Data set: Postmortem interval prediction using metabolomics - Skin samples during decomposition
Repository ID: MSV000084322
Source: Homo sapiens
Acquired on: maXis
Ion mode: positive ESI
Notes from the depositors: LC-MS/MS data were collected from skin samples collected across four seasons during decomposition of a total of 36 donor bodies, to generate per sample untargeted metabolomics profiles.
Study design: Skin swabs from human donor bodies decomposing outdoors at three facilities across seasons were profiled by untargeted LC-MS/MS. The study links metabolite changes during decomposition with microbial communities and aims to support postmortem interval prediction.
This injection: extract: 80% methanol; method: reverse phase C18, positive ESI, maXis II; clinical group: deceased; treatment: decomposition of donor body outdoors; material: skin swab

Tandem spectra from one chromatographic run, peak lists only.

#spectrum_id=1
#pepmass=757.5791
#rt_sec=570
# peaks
757.5829; 100 / 755.5516; 12 / 411.3434; 9 / 195.1553; 8 / 463.3221; 7 / 415.2686; 6 / 755.6120; 6 / 412.3720; 6 / 365.1156; 6 / 755.4421; 6 /
356.3381; 5 / 557.4005; 5 / 343.9538; 5 / 724.5786; 5 / 317.1300; 5 / 227.1842; 5 / 238.1379; 5 / 173.1591; 4 / 329.2380; 4 / 481.2862; 4 /
486.0468; 4 / 621.3434; 4

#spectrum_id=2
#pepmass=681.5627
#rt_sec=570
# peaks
365.1390; 100 / 679.5516; 89 / 681.5554; 84 / 337.1050; 34 / 366.1378; 28 / 338.0998; 21 / 679.4569; 20 / 678.5370; 12 / 597.9609; 7 / 365.0291; 7 /
677.5394; 7 / 337.0491; 6 / 336.9260; 6 / 679.3882; 6 / 399.2904; 5 / 401.2105; 5 / 203.1822; 5 / 259.1968; 4 / 537.3692; 4 / 425.2497; 4 /
255.1533; 4 / 361.2254; 4

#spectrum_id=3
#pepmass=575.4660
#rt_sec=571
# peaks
575.4612; 100 / 319.2296; 33 / 337.0991; 19 / 320.2226; 11 / 261.1073; 11 / 338.1238; 9 / 411.3352; 8 / 318.2099; 8 / 365.1023; 8 / 295.2146; 8 /
321.2246; 8 / 227.2010; 7 / 259.0915; 7 / 183.0990; 6 / 430.4014; 6 / 259.1956; 6 / 145.0897; 6 / 418.2663; 5 / 459.3909; 5 / 261.0524; 5 /
573.5125; 5 / 565.3022; 5

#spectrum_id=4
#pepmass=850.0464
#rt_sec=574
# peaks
808.0142; 100 / 807.9622; 36 / 850.0566; 30 / 675.9951; 15 / 563.9558; 14 / 792.5651; 14 / 193.9618; 12 / 542.8632; 11 / 362.1666; 11 / 423.3680; 11 /
459.1718; 10 / 846.6182; 10 / 235.1538; 10 / 425.2914; 10 / 359.9268; 10 / 263.2392; 9 / 451.9475; 9 / 439.9971; 9 / 261.2224; 9 / 675.9422; 9 /
167.0523; 9 / 847.4923; 9

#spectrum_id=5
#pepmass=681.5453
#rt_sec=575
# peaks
681.5535; 100 / 365.1323; 77 / 337.0988; 61 / 679.5405; 57 / 366.1504; 26 / 366.1159; 21 / 366.0862; 16 / 338.1035; 16 / 401.2212; 12 / 678.4614; 12 /
379.2406; 12 / 401.2417; 11 / 401.1979; 11 / 678.5403; 10 / 306.1786; 10 / 374.3803; 10 / 425.2993; 9 / 427.3332; 9 / 196.1242; 9 / 367.1429; 9 /
423.2936; 8 / 447.2582; 8

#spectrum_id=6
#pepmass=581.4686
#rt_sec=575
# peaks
581.4728; 100 / 299.2551; 10 / 579.4507; 9 / 281.2438; 9 / 189.1526; 6 / 578.4612; 5 / 536.5574; 5 / 145.1052; 4 / 327.2279; 4 / 183.1349; 4 /
167.1827; 4 / 311.2782; 4 / 250.2443; 4 / 249.2494; 4 / 251.2236; 4 / 283.2698; 4 / 155.1129; 4 / 381.2759; 4 / 561.4817; 4 / 234.2241; 4 /
95.0721; 3 / 207.1604; 3

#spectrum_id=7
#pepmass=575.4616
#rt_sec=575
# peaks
575.4625; 100 / 319.2269; 31 / 227.1949; 28 / 365.1116; 24 / 365.1408; 19 / 227.1584; 18 / 397.2012; 13 / 573.4498; 12 / 573.3796; 11 / 201.0522; 11 /
261.1013; 11 / 377.3015; 10 / 228.2198; 10 / 376.2281; 10 / 233.1239; 9 / 337.1063; 9 / 338.1091; 9 / 320.2248; 9 / 277.1553; 8 / 235.2440; 8 /
406.1417; 8 / 283.1275; 7

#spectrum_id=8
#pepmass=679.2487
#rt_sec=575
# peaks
365.1323; 100 / 337.0999; 69 / 677.5358; 32 / 366.1382; 29 / 338.1125; 26 / 397.2595; 14 / 283.2524; 10 / 338.0805; 9 / 231.9333; 7 / 453.3502; 7 /
365.0633; 7 / 399.2786; 7 / 677.4299; 6 / 392.2321; 6 / 366.0263; 6 / 261.2747; 6 / 411.3719; 6 / 338.0567; 5 / 597.9247; 5 / 117.0899; 5 /
249.1478; 5 / 257.8907; 5

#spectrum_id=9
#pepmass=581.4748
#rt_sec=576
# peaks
581.4768; 100 / 579.4641; 4 / 395.3624; 4 / 175.1405; 3 / 421.3515; 3 / 281.2354; 2 / 578.4561; 2 / 267.1262; 2 / 281.2524; 2 / 181.0868; 2 /
279.2306; 2 / 411.3741; 2 / 93.0662; 2 / 251.2213; 2 / 298.2533; 2 / 282.2496; 2 / 141.1328; 2 / 562.5528; 2 / 267.1561; 2 / 411.3441; 2 /
535.4562; 2 / 233.1561; 2

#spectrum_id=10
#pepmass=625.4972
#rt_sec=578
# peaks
625.4940; 100 / 623.5300; 6 / 623.4702; 6 / 623.4055; 3 / 622.4984; 2 / 211.1003; 2 / 331.9423; 2 / 623.2990; 2 / 201.0856; 2 / 221.1739; 2 /
175.0987; 1 / 340.3448; 1 / 401.1332; 1 / 181.1559; 1 / 275.1717; 1 / 313.2068; 1 / 465.3918; 1 / 171.1054; 1 / 228.9046; 1 / 397.2590; 1 /
296.2704; 1 / 623.3260; 1

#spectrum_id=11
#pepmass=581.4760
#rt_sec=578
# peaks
581.4699; 100 / 411.3554; 7 / 395.3705; 6 / 202.1687; 4 / 579.4606; 4 / 267.1630; 4 / 395.3244; 3 / 563.4100; 3 / 279.2210; 3 / 578.5244; 2 /
288.0716; 2 / 189.1257; 2 / 281.2437; 2 / 563.4844; 2 / 299.2758; 2 / 287.2832; 2 / 396.3689; 2 / 562.5240; 2 / 413.2491; 2 / 412.3539; 2 /
579.5156; 2 / 369.2733; 2

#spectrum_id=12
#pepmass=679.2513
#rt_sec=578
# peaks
365.1343; 100 / 337.1043; 62 / 366.1453; 44 / 677.5242; 37 / 283.2573; 12 / 366.1031; 10 / 643.4416; 8 / 676.5309; 8 / 284.2649; 7 / 338.1072; 7 /
123.1113; 6 / 612.3212; 6 / 251.0138; 6 / 677.4754; 6 / 561.4485; 6 / 315.2718; 6 / 366.3044; 6 / 171.1368; 6 / 425.2813; 6 / 97.1047; 5 /
163.0747; 5 / 252.1430; 5

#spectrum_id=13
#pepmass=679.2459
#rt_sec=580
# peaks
365.1364; 100 / 337.1023; 37 / 337.0751; 17 / 366.1316; 14 / 677.5316; 11 / 338.1112; 11 / 676.4811; 9 / 283.2656; 7 / 365.0371; 6 / 284.1997; 6 /
617.3090; 4 / 231.1337; 4 / 367.1306; 4 / 676.5845; 4 / 201.1697; 4 / 175.1284; 4 / 422.3524; 4 / 546.3682; 4 / 284.2614; 4 / 283.1648; 4 /
289.2469; 4 / 677.5860; 3

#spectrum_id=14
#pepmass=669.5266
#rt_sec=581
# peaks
669.5347; 100 / 667.5190; 26 / 667.5522; 25 / 667.4709; 17 / 665.5488; 14 / 353.2857; 11 / 95.0837; 10 / 397.3170; 10 / 323.2195; 9 / 494.4242; 9 /
295.1884; 9 / 430.1070; 9 / 409.2957; 9 / 217.1642; 8 / 365.1349; 8 / 270.2356; 8 / 297.2693; 8 / 295.2294; 7 / 650.5546; 7 / 158.1115; 7 /
442.3342; 7 / 667.3081; 7

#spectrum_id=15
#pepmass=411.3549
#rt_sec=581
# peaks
411.3557; 100 / 98.9870; 7 / 199.1689; 6 / 109.0872; 5 / 299.2532; 5 / 177.1296; 4 / 203.1234; 4 / 97.0989; 4 / 94.0755; 4 / 175.0858; 4 /
201.1707; 4 / 161.0853; 4 / 409.3607; 3 / 245.2091; 3 / 216.1392; 3 / 112.0429; 3 / 409.3302; 3 / 135.1100; 3 / 255.2069; 3 / 275.2614; 3 /
388.9980; 2 / 407.0702; 1

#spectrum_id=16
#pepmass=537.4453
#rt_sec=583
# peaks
537.4453; 100 / 489.8155; 6 / 426.7623; 6 / 411.3493; 5 / 325.2922; 5 / 489.7768; 4 / 397.7217; 4 / 257.2124; 4 / 363.7987; 3 / 535.4294; 3 /
366.3024; 3 / 535.4610; 3 / 152.9009; 3 / 435.1226; 3 / 195.0871; 3 / 517.2469; 2 / 177.1516; 2 / 303.1114; 2 / 283.2857; 2 / 510.2187; 1

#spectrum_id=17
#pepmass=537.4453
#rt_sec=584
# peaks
537.4390; 100 / 283.2537; 10 / 410.2789; 8 / 395.2553; 7 / 472.8111; 7 / 532.2095; 6 / 390.3239; 5 / 507.8235; 5 / 264.2546; 5 / 535.4164; 5 /
396.1340; 5 / 489.7518; 5 / 489.5349; 5 / 364.7737; 5 / 489.8050; 4 / 230.8379; 4 / 389.1091; 4 / 523.4952; 4 / 524.4354; 4

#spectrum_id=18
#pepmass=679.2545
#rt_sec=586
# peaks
337.1010; 100 / 365.1185; 79 / 365.1377; 74 / 366.1371; 46 / 365.1776; 30 / 366.0742; 19 / 367.1481; 14 / 338.0942; 13 / 425.2464; 11 / 677.5160; 11 /
338.1183; 10 / 272.2799; 10 / 189.1224; 9 / 110.0986; 9 / 295.1812; 9 / 397.2703; 9 / 363.2609; 9 / 217.1510; 9 / 339.1001; 9 / 365.0572; 9 /
227.1917; 8 / 677.4814; 8

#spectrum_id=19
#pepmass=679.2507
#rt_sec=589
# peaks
365.1338; 100 / 337.1042; 82 / 366.1405; 34 / 338.1021; 17 / 677.5015; 10 / 283.2691; 10 / 338.0429; 9 / 677.5347; 6 / 509.3987; 5 / 441.2567; 5 /
342.2538; 4 / 401.3061; 4 / 281.2436; 4 / 293.1706; 4 / 676.5206; 4 / 227.2093; 4 / 661.5877; 4 / 339.0855; 4 / 365.0392; 4 / 677.2375; 4 /
249.1551; 4 / 367.2008; 4

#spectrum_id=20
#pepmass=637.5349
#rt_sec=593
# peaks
637.5327; 100 / 635.5114; 19 / 338.0737; 9 / 337.0941; 9 / 325.1800; 5 / 635.4086; 5 / 157.1212; 5 / 277.2183; 5 / 343.2191; 5 / 207.1336; 4 /
338.1148; 4 / 409.0267; 4 / 563.3735; 4 / 299.2202; 4 / 353.2690; 4 / 437.4323; 4 / 409.3716; 3 / 479.4364; 3 / 357.2052; 3 / 553.4514; 3 /
612.5710; 3 / 262.2352; 3

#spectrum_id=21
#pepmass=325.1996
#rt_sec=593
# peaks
123.0732; 100 / 165.9165; 98 / 265.1037; 90 / 323.1912; 90 / 261.8964; 81

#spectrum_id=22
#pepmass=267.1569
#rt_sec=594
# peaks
140.9565; 100 / 141.1016; 76 / 249.1467; 64

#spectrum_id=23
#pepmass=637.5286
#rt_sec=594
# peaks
637.5233; 100 / 635.5135; 30 / 635.4779; 22 / 337.0865; 13 / 633.4381; 12 / 323.1578; 10 / 563.3480; 9 / 268.1260; 9 / 309.2810; 9 / 635.1194; 9 /
425.0803; 8 / 250.2456; 8 / 420.2869; 8 / 596.0337; 8 / 275.1056; 7 / 365.1197; 7 / 367.0455; 7 / 216.9243; 7 / 563.3968; 7 / 489.3060; 7 /
321.1334; 6 / 339.0900; 6

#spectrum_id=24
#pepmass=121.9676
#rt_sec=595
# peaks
121.9666; 100 / 103.9301; 25

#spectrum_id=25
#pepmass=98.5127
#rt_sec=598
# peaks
87.0054; 100 / 87.9900; 85 / 97.0093; 73 / 87.9987; 69 / 86.9845; 60 / 92.9468; 50 / 89.9399; 40

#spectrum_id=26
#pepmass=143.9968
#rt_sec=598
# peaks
121.9673; 100 / 132.9667; 66 / 114.9688; 35 / 116.9747; 35 / 101.9550; 22 / 117.9789; 22 / 133.9776; 21 / 115.9694; 20 / 104.0070; 20 / 115.9540; 20 /
132.9267; 19 / 117.9391; 17 / 131.9686; 17 / 110.9435; 17 / 135.9558; 17 / 93.9613; 16 / 103.9555; 16 / 102.9739; 15 / 140.9957; 15 / 117.9577; 14 /
121.9241; 13 / 142.0185; 7

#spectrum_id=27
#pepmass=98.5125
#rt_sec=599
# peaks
87.0026; 100 / 88.0028; 89 / 89.9459; 48 / 74.9353; 34
